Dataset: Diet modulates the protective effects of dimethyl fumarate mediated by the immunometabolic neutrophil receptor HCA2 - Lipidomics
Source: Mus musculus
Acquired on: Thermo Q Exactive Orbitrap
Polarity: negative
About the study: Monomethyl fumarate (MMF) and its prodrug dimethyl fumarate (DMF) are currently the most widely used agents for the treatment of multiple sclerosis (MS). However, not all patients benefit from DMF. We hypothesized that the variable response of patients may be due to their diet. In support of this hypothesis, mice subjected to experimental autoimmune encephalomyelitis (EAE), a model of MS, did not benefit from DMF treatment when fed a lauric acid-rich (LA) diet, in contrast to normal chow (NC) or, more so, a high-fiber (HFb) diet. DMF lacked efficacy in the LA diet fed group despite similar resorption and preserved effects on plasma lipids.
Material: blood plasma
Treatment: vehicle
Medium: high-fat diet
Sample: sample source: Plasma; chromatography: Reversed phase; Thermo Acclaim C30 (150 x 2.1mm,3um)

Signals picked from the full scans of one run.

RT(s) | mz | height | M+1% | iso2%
636 | 1562.133 | 2.3e5 | 78 | -
636 | 1646.164 | 2.2e5 | 132 | -
636 | 1602.168 | 1.9e5 | 108 | -
636 | 2345.698 | 1.5e5 | - | -
636 | 1837.103 | 1.5e5 | - | -
636 | 2341.706 | 1.5e5 | - | -
638 | 750.545 | 7.2e5 | 54 | -
638 | 821.565 | 4.5e5 | 50 | -
642 | 2373.736 | 7.2e5 | 133 | -
642 | 2419.727 | 6.1e5 | 63 | -
642 | 1726.145 | 5.3e5 | 125 | -
642 | 1750.139 | 4.0e5 | 93 | -
642 | 2441.719 | 3.8e5 | 155 | -
642 | 2468.740 | 3.2e5 | - | -
642 | 2445.739 | 3.1e5 | - | -
642 | 2510.707 | 2.4e5 | - | -
646 | 2491.736 | 6.4e5 | 160 | -
646 | 2560.727 | 2.3e5 | - | -
646 | 809.554 | 1.7e5 | - | -
646 | 949.597 | 1.4e5 | - | -
646 | 894.620 | 1.1e5 | - | -
649 | 795.517 | 6.3e5 | 48 | -
649 | 1610.138 | 5.9e5 | - | -
649 | 1678.205 | 5.9e5 | 122 | 67
649 | 1654.155 | 5.7e5 | 87 | 69
649 | 1648.190 | 3.3e5 | 147 | 72
649 | 1612.149 | 3.2e5 | - | -
649 | 741.590 | 3.1e5 | - | -
649 | 896.604 | 3.0e5 | 59 | -
649 | 856.259 | 3.0e5 | - | -
649 | 2464.740 | 2.5e5 | 79 | -
649 | 1681.176 | 2.5e5 | - | -
649 | 416.298 | 2.1e5 | - | -
649 | 303.233 | 2.0e5 | - | -
649 | 984.553 | 2.0e5 | - | -
649 | 2490.762 | 1.7e5 | - | -
649 | 1102.771 | 1.5e5 | - | -
652 | 854.728 | 5.6e5 | - | -
652 | 274.981 | 5.0e5 | - | -
652 | 275.092 | 3.9e5 | - | -
652 | 274.869 | 3.1e5 | 74 | -
652 | 2499.779 | 3.0e5 | 172 | -
652 | 701.532 | 2.9e5 | - | -
652 | 2421.734 | 2.1e5 | - | -
652 | 1746.189 | 1.7e5 | 133 | -
656 | 936.598 | 5.4e5 | 43 | -
656 | 700.528 | 3.7e5 | - | -
656 | 1000.521 | 3.7e5 | - | -
659 | 1058.553 | 6.2e5 | - | -
659 | 1868.142 | 5.2e5 | 133 | -
662 | 2454.781 | 2.9e5 | - | -
665 | 2376.750 | 3.6e5 | 85 | -
665 | 1698.183 | 2.8e5 | - | -
665 | 2418.760 | 2.6e5 | - | -
665 | 1674.149 | 2.5e5 | - | -
665 | 2497.773 | 2.5e5 | - | -
665 | 283.264 | 1.7e5 | - | -
668 | 438.098 | 7.3e5 | - | -
668 | 266.869 | 6.8e5 | 54 | -
668 | 279.233 | 4.7e5 | - | -
668 | 404.298 | 3.4e5 | - | -
668 | 771.647 | 3.3e5 | - | -
668 | 266.972 | 3.2e5 | - | -
668 | 2415.777 | 2.9e5 | 137 | -
668 | 2796.552 | 2.5e5 | - | -
668 | 2485.759 | 1.8e5 | - | -
668 | 404.549 | 1.6e5 | - | -
668 | 267.314 | 1.5e5 | - | -
671 | 847.584 | 7.1e5 | 49 | -
671 | 976.527 | 6.6e5 | - | -
671 | 1606.156 | 6.1e5 | 94 | 93
671 | 1660.205 | 4.5e5 | 84 | -
671 | 872.605 | 3.7e5 | - | -
671 | 830.347 | 3.5e5 | - | -
671 | 960.549 | 3.2e5 | - | -
671 | 699.496 | 3.2e5 | - | -
671 | 2420.763 | 1.8e5 | - | -
673 | 581.527 | 5.3e5 | - | -
673 | 830.746 | 4.2e5 | - | -
673 | 770.645 | 3.9e5 | - | -
673 | 2375.754 | 2.1e5 | - | -
673 | 1604.180 | 1.8e5 | 83 | -
673 | 274.534 | 1.5e5 | - | -
673 | 274.646 | 1.2e5 | - | -
673 | 274.423 | 1.1e5 | - | -
676 | 862.597 | 6.0e5 | 47 | -
676 | 792.557 | 4.6e5 | - | -
676 | 913.603 | 4.5e5 | - | -
676 | 850.562 | 4.2e5 | 55 | -
676 | 736.527 | 4.0e5 | - | -
676 | 1633.182 | 3.4e5 | 62 | -
676 | 2391.748 | 2.0e5 | 140 | 110
676 | 2484.771 | 1.5e5 | - | -
679 | 2407.709 | 5.5e5 | 69 | -
679 | 912.592 | 4.8e5 | - | -
679 | 1701.160 | 2.3e5 | 70 | -
679 | 2561.745 | 1.1e5 | - | -
682 | 1688.097 | 4.6e5 | 113 | 67
682 | 2475.691 | 3.5e5 | - | -
682 | 2605.726 | 3.2e5 | 172 | -
682 | 827.565 | 1.9e5 | - | -
682 | 1766.184 | 1.5e5 | - | -
682 | 798.608 | 8.1e4 | - | -
685 | 902.517 | 5.6e5 | 50 | 19
685 | 888.549 | 3.4e5 | 51 | 56
685 | 1757.091 | 3.0e5 | - | -
685 | 970.505 | 2.5e5 | - | -
685 | 2674.708 | 2.5e5 | 88 | 54
685 | 1776.159 | 2.4e5 | 88 | -
685 | 1675.144 | 2.3e5 | 67 | -
685 | 1742.131 | 1.8e5 | 76 | -
685 | 2742.708 | 1.6e5 | 84 | -
685 | 1769.150 | 1.6e5 | 74 | -
685 | 981.587 | 1.4e5 | - | -
685 | 944.571 | 1.2e5 | - | -
685 | 1837.130 | 1.2e5 | 89 | -
685 | 1658.158 | 1.1e5 | - | -
685 | 1810.118 | 1.1e5 | 92 | -
688 | 876.538 | 5.6e5 | 48 | -
688 | 892.608 | 5.3e5 | 55 | -
688 | 1888.132 | 5.2e5 | 96 | 62
688 | 1594.145 | 2.9e5 | 100 | -
688 | 1956.122 | 2.7e5 | 108 | 64
688 | 1024.527 | 2.3e5 | 41 | -
688 | 956.540 | 2.3e5 | 53 | -
688 | 1048.571 | 1.8e5 | - | -
688 | 1845.153 | 1.5e5 | - | -
688 | 1028.539 | 1.4e5 | - | -
688 | 915.571 | 1.4e5 | - | -
688 | 1096.527 | 1.3e5 | - | -
688 | 983.556 | 1.2e5 | - | -
688 | 1044.515 | 1.1e5 | - | -
688 | 1010.597 | 8.4e4 | - | -
688 | 405.190 | 7.8e4 | - | -
688 | 1912.132 | 6.7e4 | - | -
692 | 1498.901 | 6.8e5 | 80 | 35
692 | 1170.531 | 5.3e5 | 66 | -
692 | 1238.515 | 3.2e5 | - | -
692 | 990.572 | 2.9e5 | 56 | -
692 | 2024.105 | 1.5e5 | - | -
692 | 1092.512 | 1.3e5 | - | -
692 | 872.562 | 1.3e5 | - | -
692 | 1051.544 | 1.2e5 | - | -
692 | 815.632 | 1.2e5 | - | -
695 | 792.580 | 7.1e5 | 39 | -
695 | 1596.121 | 4.7e5 | 81 | -
695 | 789.616 | 3.6e5 | 43 | -
695 | 908.598 | 3.5e5 | - | -
695 | 1664.110 | 3.5e5 | 86 | -
695 | 1618.945 | 1.9e5 | - | -
695 | 1626.208 | 1.7e5 | - | -
695 | 702.544 | 1.5e5 | 59 | -
695 | 808.586 | 1.1e5 | - | -
698 | 1528.133 | 7.1e5 | 84 | 48
698 | 946.503 | 6.3e5 | 57 | -
698 | 1014.490 | 3.1e5 | - | -
698 | 780.593 | 3.0e5 | - | -
698 | 1652.221 | 8.9e4 | - | -
701 | 1646.135 | 7.2e5 | 94 | 57
701 | 1734.190 | 6.2e5 | 104 | 80
701 | 1802.177 | 4.7e5 | 95 | 71
701 | 1714.122 | 4.0e5 | 99 | -
701 | 1870.167 | 2.4e5 | 124 | 87
701 | 1623.135 | 2.3e5 | - | -
701 | 938.568 | 2.2e5 | 60 | 69
701 | 934.618 | 2.1e5 | - | -
701 | 2639.780 | 1.6e5 | 89 | 89
701 | 1030.600 | 1.5e5 | - | -
701 | 974.613 | 1.5e5 | - | -
701 | 1676.226 | 1.3e5 | 111 | -
701 | 1938.154 | 1.3e5 | 105 | 96
701 | 1723.200 | 1.1e5 | 74 | -
701 | 1094.523 | 1.1e5 | - | -
701 | 1744.220 | 1.0e5 | - | -
704 | 1852.193 | 6.2e5 | 119 | 71
704 | 1828.191 | 6.0e5 | 120 | 55
704 | 870.580 | 5.5e5 | 51 | 44
704 | 1472.885 | 4.7e5 | 86 | 41
704 | 758.572 | 4.4e5 | 43 | -
704 | 1643.205 | 4.2e5 | - | -
704 | 1554.147 | 3.8e5 | 109 | -
704 | 1920.179 | 3.4e5 | 102 | 75
704 | 913.583 | 3.3e5 | - | -
704 | 962.612 | 2.8e5 | 66 | -
704 | 897.598 | 2.6e5 | - | -
704 | 886.582 | 2.4e5 | 58 | -
704 | 2596.799 | 2.3e5 | - | -
704 | 1654.215 | 2.2e5 | 95 | 55
704 | 2571.795 | 2.1e5 | 68 | -
704 | 728.561 | 1.9e5 | - | -
704 | 1988.167 | 1.8e5 | 145 | 75
704 | 2665.795 | 1.7e5 | 59 | -
704 | 1010.566 | 1.5e5 | - | -
704 | 2756.755 | 1.4e5 | - | -
704 | 1690.215 | 1.2e5 | 126 | -
704 | 1026.535 | 1.2e5 | - | -
704 | 965.587 | 1.1e5 | - | -
704 | 1751.181 | 1.1e5 | - | -
704 | 2547.789 | 1.1e5 | - | -
704 | 1074.541 | 9.5e4 | - | -
